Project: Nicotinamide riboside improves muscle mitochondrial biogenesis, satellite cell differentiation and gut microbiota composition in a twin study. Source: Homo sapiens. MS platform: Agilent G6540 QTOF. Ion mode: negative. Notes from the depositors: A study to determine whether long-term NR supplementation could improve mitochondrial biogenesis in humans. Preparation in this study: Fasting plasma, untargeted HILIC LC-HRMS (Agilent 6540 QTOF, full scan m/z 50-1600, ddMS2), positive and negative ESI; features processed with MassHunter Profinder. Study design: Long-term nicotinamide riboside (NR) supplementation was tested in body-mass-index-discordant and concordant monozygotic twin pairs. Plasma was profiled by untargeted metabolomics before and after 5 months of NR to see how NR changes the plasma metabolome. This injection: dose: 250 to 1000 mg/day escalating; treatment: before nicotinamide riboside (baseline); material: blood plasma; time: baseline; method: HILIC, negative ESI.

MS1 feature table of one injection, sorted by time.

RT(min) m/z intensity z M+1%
7.23 586.997 8.1e2 - -
7.25 306.996 9.5e2 - -
7.25 630.992 8.5e2 - -
7.25 562.998 8.0e2 - -
7.26 350.992 1.0e3 - -
7.26 617.004 9.5e2 - -
7.26 402.996 9.0e2 - -
7.26 454.992 8.8e2 - -
7.26 346.994 8.4e2 - -
7.26 526.998 8.2e2 - -
7.27 300.992 1.0e3 - -
7.27 635.000 9.1e2 - -
7.27 426.993 8.0e2 - -
7.28 456.997 1.1e3 - -
7.28 324.996 9.5e2 - -
7.28 611.003 8.6e2 - -
7.29 268.987 1.0e3 - -
7.29 534.995 9.9e2 - -
7.29 408.998 9.2e2 - -
7.29 473.001 8.9e2 - -
7.29 396.997 8.4e2 - -
7.29 226.995 8.4e2 - -
7.30 471.005 9.4e2 - -
7.30 334.993 8.9e2 - -
7.31 343.998 1.2e3 - -
7.31 547.000 9.4e2 - -
7.31 530.996 8.6e2 - -
7.32 505.000 8.3e2 - -
7.32 336.993 8.0e2 - -
7.33 482.994 8.9e2 - -
7.35 490.995 9.9e2 - -
7.35 388.993 8.6e2 - -
7.36 286.994 8.9e2 - -
7.36 366.996 8.8e2 - -
7.36 372.993 8.6e2 - -
7.37 568.998 8.0e2 - -
7.38 324.992 1.1e3 - -
7.38 508.990 9.3e2 - -
7.38 340.996 8.7e2 - -
7.38 578.992 8.3e2 - -
7.39 455.001 8.6e2 - -
7.39 502.997 8.3e2 - -
7.40 596.998 9.4e2 - -
7.40 338.992 9.0e2 - -
7.40 619.002 8.1e2 - -
7.42 391.001 1.0e3 - -
7.42 376.993 9.2e2 - -
7.42 450.995 8.6e2 - -
7.42 502.989 8.0e2 - -
7.43 426.989 8.7e2 - -
7.43 550.999 8.6e2 - -
7.43 292.987 8.2e2 - -
7.43 342.992 8.1e2 - -
7.43 587.006 8.1e2 - -
7.43 555.000 8.0e2 - -
7.44 386.989 8.0e2 - -
7.45 659.002 8.8e2 - -
7.46 226.993 1.0e3 - -
7.46 376.987 9.8e2 - -
7.46 548.996 8.4e2 - -
7.47 512.995 9.5e2 - -
7.47 711.002 9.1e2 - -
7.47 438.999 8.9e2 - -
7.47 418.997 8.7e2 - -
7.48 466.990 8.8e2 - -
7.48 630.997 8.7e2 - -
7.48 464.991 8.5e2 - -
7.48 396.990 8.4e2 - -
7.49 416.998 1.0e3 - -
7.49 472.998 8.9e2 - -
7.50 318.988 9.2e2 - -
7.50 537.000 8.7e2 - -
7.50 230.989 8.2e2 - -
7.50 544.999 8.2e2 - -
7.51 314.990 1.2e3 - -
7.51 418.991 8.9e2 - -
7.52 354.994 1.1e3 - -
7.52 572.992 9.6e2 - -
7.52 192.990 8.0e2 - -
7.54 346.995 1.0e3 - -
7.54 438.991 8.3e2 - -
7.56 246.960 9.8e2 - -
7.57 384.993 9.8e2 - -
7.57 134.865 9.0e2 - -
7.59 226.995 8.3e2 - -
7.61 324.993 9.4e2 - -
7.61 396.998 8.1e2 - -
7.62 256.987 1.0e3 - -
7.62 470.997 9.0e2 - -
7.62 664.998 8.4e2 - -
7.62 400.996 8.1e2 - -
7.63 408.993 1.1e3 - -
7.63 496.999 8.7e2 - -
7.64 444.991 9.3e2 - -
7.64 645.001 8.4e2 - -
7.65 718.997 9.2e2 - -
7.65 292.991 8.8e2 - -
7.65 698.996 8.8e2 - -
7.65 542.993 8.6e2 - -
7.65 590.996 8.2e2 - -
7.65 697.009 8.2e2 - -
7.66 368.989 1.3e3 - -
7.66 695.005 9.1e2 - -
7.66 302.990 8.8e2 - -
7.66 296.990 8.6e2 - -
7.66 531.003 8.4e2 - -
7.67 118.993 8.3e2 - -
7.67 294.986 8.2e2 - -
7.68 390.997 1.2e3 - -
7.68 372.996 9.1e2 - -
7.68 228.991 8.3e2 - -
7.68 717.002 8.2e2 - -
7.69 376.990 1.1e3 - -
7.71 354.992 8.6e2 - -
7.71 370.995 8.3e2 - -
7.72 250.996 1.0e3 - -
7.72 391.003 8.3e2 - -
7.73 408.989 9.4e2 - -
7.73 418.995 8.6e2 - -
7.74 346.996 8.7e2 - -
7.74 619.006 8.1e2 - -
7.74 454.997 8.1e2 - -
7.75 309.000 1.1e3 - -
7.75 416.995 8.6e2 - -
7.75 422.999 8.1e2 - -
7.75 744.996 8.0e2 - -
7.76 442.993 8.4e2 - -
7.78 458.992 9.6e2 - -
7.79 468.995 9.4e2 - -
7.79 379.002 8.5e2 - -
7.80 374.990 1.3e3 - -
7.80 376.987 9.9e2 - -
7.80 434.988 8.3e2 - -
7.80 354.998 8.2e2 - -
7.81 747.005 8.9e2 - -
7.81 486.996 8.6e2 - -
7.81 620.999 8.3e2 - -
7.81 256.987 8.2e2 - -
7.81 226.991 8.0e2 - -
7.82 587.003 9.5e2 - -
7.83 406.997 9.2e2 - -
7.83 352.990 8.5e2 - -
7.84 324.992 9.8e2 - -
7.84 572.993 9.7e2 - -
7.84 418.997 8.7e2 - -
7.84 528.997 8.6e2 - -
7.84 598.996 8.5e2 - -
7.84 472.993 8.3e2 - -
7.84 500.991 8.2e2 - -
7.85 450.995 9.7e2 - -
7.85 566.999 9.5e2 - -
7.85 471.000 8.6e2 - -
7.85 604.998 8.4e2 - -
7.86 452.997 8.7e2 - -
7.87 276.993 1.1e3 - -
7.87 647.003 8.2e2 - -
7.88 358.996 1.2e3 - -
7.88 318.987 9.3e2 - -
7.88 582.997 8.4e2 - -
7.88 455.003 8.3e2 - -
7.88 342.991 8.0e2 - -
7.89 426.987 8.8e2 - -
7.90 564.999 9.9e2 - -
7.90 259.000 8.6e2 - -
7.91 226.995 9.1e2 - -
7.92 336.859 1.2e3 - -
7.92 526.998 8.4e2 - -
7.93 294.985 9.8e2 - -
7.93 341.000 8.1e2 - -
7.94 695.000 9.3e2 - -
7.94 444.990 9.2e2 - -
7.94 681.002 8.4e2 - -
7.96 308.998 9.1e2 - -
7.96 545.003 8.3e2 - -
7.97 522.995 1.2e3 - -
7.97 446.992 8.4e2 - -
7.97 494.992 8.3e2 - -
7.97 372.993 8.2e2 - -
7.97 432.993 8.0e2 - -
7.97 436.990 8.0e2 - -
7.98 440.997 1.2e3 - -
7.98 408.993 9.3e2 - -
7.99 438.995 8.6e2 - -
7.99 523.002 8.2e2 - -
7.99 388.992 8.1e2 - -
7.99 516.995 8.0e2 - -
8.00 473.001 9.3e2 - -
8.01 470.992 8.4e2 - -
8.01 364.991 8.4e2 - -
8.01 618.994 8.1e2 - -
8.02 390.997 9.9e2 - -
8.02 396.991 8.7e2 - -
8.02 487.002 8.3e2 - -
8.02 416.995 8.0e2 - -
8.05 400.991 9.9e2 - -
8.05 404.999 9.6e2 - -
8.05 300.992 9.3e2 - -
8.05 352.992 8.7e2 - -
8.05 440.991 8.4e2 - -
8.07 434.994 9.5e2 - -
8.07 550.999 9.2e2 - -
8.07 296.997 8.8e2 - -
8.07 360.992 8.5e2 - -
8.07 500.995 8.1e2 - -
8.08 732.997 8.8e2 - -
8.09 134.865 9.0e2 - -
8.11 564.830 9.5e2 - -
8.12 668.790 1.1e3 - -
8.13 482.991 9.3e2 - -
8.17 452.998 9.9e2 - -
8.17 372.902 9.2e2 - -
8.20 368.994 8.6e2 - -
8.20 370.995 8.5e2 - -
8.23 350.991 1.1e3 - -
8.23 418.993 9.3e2 - -
8.23 342.984 8.6e2 - -
8.24 356.996 9.2e2 - -
8.24 572.997 8.6e2 - -
8.25 368.983 9.7e2 - -
8.25 534.996 9.6e2 - -
8.26 308.999 8.2e2 - -
8.26 406.995 8.0e2 - -
8.29 294.986 1.0e3 - -
8.29 318.988 9.8e2 - -
8.31 440.996 9.2e2 - -
8.31 405.000 9.0e2 - -
8.32 376.989 8.4e2 - -
8.32 342.988 8.2e2 - -
8.33 487.002 9.7e2 - -
8.35 247.001 9.1e2 - -
8.38 500.992 8.0e2 - -
8.39 244.988 9.7e2 - -
8.40 484.998 1.0e3 - -
8.40 581.004 9.1e2 - -
8.40 314.988 8.9e2 - -
8.40 669.001 8.5e2 - -
8.41 505.001 8.3e2 - -
8.41 386.989 8.2e2 - -
8.43 318.983 1.0e3 - -
8.43 510.999 9.7e2 - -
8.45 338.993 9.6e2 - -
8.46 466.992 8.4e2 - -
8.46 664.996 8.3e2 - -
8.48 356.996 1.2e3 - -
8.48 470.995 8.8e2 - -
8.49 194.989 1.1e3 - -
8.49 306.999 9.2e2 - -
8.51 316.988 8.9e2 - -
8.51 344.988 8.6e2 - -
8.52 374.990 1.1e3 - -
8.52 160.842 9.0e2 - -
8.52 346.997 8.3e2 - -
8.53 259.001 1.1e3 - -
8.53 452.994 1.0e3 - -
8.54 314.989 8.4e2 - -
8.57 291.006 8.3e2 - -
8.57 392.993 8.1e2 - -
8.57 320.995 8.0e2 - -
8.58 434.996 9.5e2 - -
8.58 408.995 9.1e2 - -
8.58 530.996 8.1e2 - -
8.59 439.001 8.1e2 - -
8.60 554.997 1.0e3 - -
8.60 341.002 8.1e2 - -
8.61 376.990 8.7e2 - -
8.62 418.991 8.5e2 - -
8.63 540.991 8.7e2 - -
8.63 268.986 8.5e2 - -
8.63 438.994 8.5e2 - -
8.63 473.000 8.5e2 - -
8.64 324.994 1.0e3 - -
8.64 294.983 9.7e2 - -
8.64 537.001 9.1e2 - -
8.65 502.993 9.4e2 - -
8.66 262.994 8.2e2 - -
8.67 236.982 9.0e2 - -
8.67 296.996 8.1e2 - -
8.68 358.995 9.2e2 - -
8.68 412.993 8.2e2 - -
8.70 256.985 9.0e2 - -
8.70 619.001 8.4e2 - -
8.70 588.999 8.1e2 - -
8.71 318.983 8.9e2 - -
8.71 370.994 8.6e2 - -
8.72 400.991 1.2e3 - -
8.72 464.999 9.9e2 - -
8.74 318.989 8.5e2 - -
8.74 566.999 8.5e2 - -
8.76 490.996 8.9e2 - -
8.76 605.005 8.4e2 - -
8.77 266.988 8.1e2 - -
8.78 522.996 9.7e2 - -
8.79 659.001 9.4e2 - -
8.80 562.996 8.6e2 - -
8.81 432.996 9.4e2 - -
8.82 226.993 1.0e3 - -
8.82 408.993 9.5e2 - -
8.82 259.000 8.9e2 - -
8.83 294.985 9.7e2 - -
8.83 420.993 8.2e2 - -
8.84 350.990 1.2e3 - -
8.84 374.992 1.0e3 - -
8.84 614.997 8.6e2 - -
8.85 448.999 8.1e2 - -
8.86 652.992 8.2e2 - -
8.86 1033.980 8.1e2 - -
8.87 358.997 8.7e2 - -
8.88 244.987 1.0e3 - -
8.88 376.986 1.0e3 - -
8.89 826.999 8.5e2 - -
8.89 598.998 8.3e2 - -
8.89 550.995 8.2e2 - -
8.91 314.991 1.1e3 - -
8.91 465.000 8.1e2 - -
8.92 470.997 9.1e2 - -
8.92 504.999 8.5e2 - -
8.93 318.983 8.7e2 - -
8.95 458.990 9.5e2 - -
8.96 314.988 9.2e2 - -
8.96 481.000 8.1e2 - -
8.97 376.990 8.9e2 - -
8.97 374.988 8.2e2 - -
8.97 118.992 8.0e2 - -
8.98 368.995 1.1e3 - -
8.98 535.001 8.4e2 - -
8.99 356.997 1.0e3 - -
9.00 336.993 9.9e2 - -
9.00 482.995 9.4e2 - -
9.00 404.992 8.9e2 - -
9.00 423.007 8.5e2 - -
9.01 228.991 9.0e2 - -
9.01 346.994 8.9e2 - -
9.02 607.001 8.1e2 - -
9.03 404.999 9.2e2 - -
9.03 510.997 8.5e2 - -
9.05 356.992 8.4e2 - -
9.07 456.994 8.7e2 - -
9.07 568.995 8.6e2 - -
9.07 512.995 8.5e2 - -
9.08 649.008 8.9e2 - -
9.08 564.992 8.8e2 - -
9.09 398.995 8.8e2 - -
9.10 406.993 8.8e2 - -
9.10 400.996 8.5e2 - -
9.11 326.991 1.1e3 - -
9.11 286.991 9.3e2 - -
9.11 314.992 9.2e2 - -
9.12 486.998 8.9e2 - -
9.12 322.993 8.9e2 - -
9.12 348.995 8.3e2 - -
9.14 390.997 9.7e2 - -
9.15 651.004 8.1e2 - -
9.16 500.993 8.7e2 - -
9.17 604.999 8.9e2 - -
9.19 504.995 8.9e2 - -
9.19 408.988 8.7e2 - -
9.20 226.994 9.1e2 - -
9.23 452.999 9.1e2 - -
9.23 314.990 8.7e2 - -
9.24 324.991 1.1e3 - -
9.25 516.997 1.1e3 - -
9.25 440.996 1.0e3 - -
9.25 687.005 8.6e2 - -
9.26 472.997 9.0e2 - -
9.27 318.984 8.5e2 - -
9.27 528.994 8.1e2 - -
9.28 416.997 1.1e3 - -
9.28 318.989 8.5e2 - -
9.28 532.997 8.1e2 - -
9.29 490.998 1.1e3 - -
9.29 244.991 8.9e2 - -
9.29 466.996 8.5e2 - -
9.30 374.992 1.1e3 - -
9.30 376.994 9.7e2 - -
9.30 502.997 9.6e2 - -
9.30 398.988 9.4e2 - -
9.30 230.989 8.5e2 - -
9.31 306.998 9.0e2 - -
9.31 518.996 8.3e2 - -
9.31 348.994 8.0e2 - -
9.32 272.996 8.6e2 - -
9.32 456.990 8.1e2 - -
9.33 355.000 8.6e2 - -
9.34 418.993 9.9e2 - -
9.34 635.002 8.8e2 - -
9.34 597.006 8.4e2 - -
9.34 523.000 8.1e2 - -
9.35 587.002 8.6e2 - -
9.35 579.000 8.5e2 - -
9.36 511.001 9.1e2 - -
9.36 368.991 8.4e2 - -
9.37 434.997 8.5e2 - -
9.39 244.987 9.7e2 - -
9.39 455.000 9.4e2 - -
9.40 391.000 1.1e3 - -
9.40 629.002 8.1e2 - -
9.41 450.991 8.7e2 - -
9.41 242.991 8.6e2 - -
9.41 596.997 8.3e2 - -
9.42 505.001 8.3e2 - -
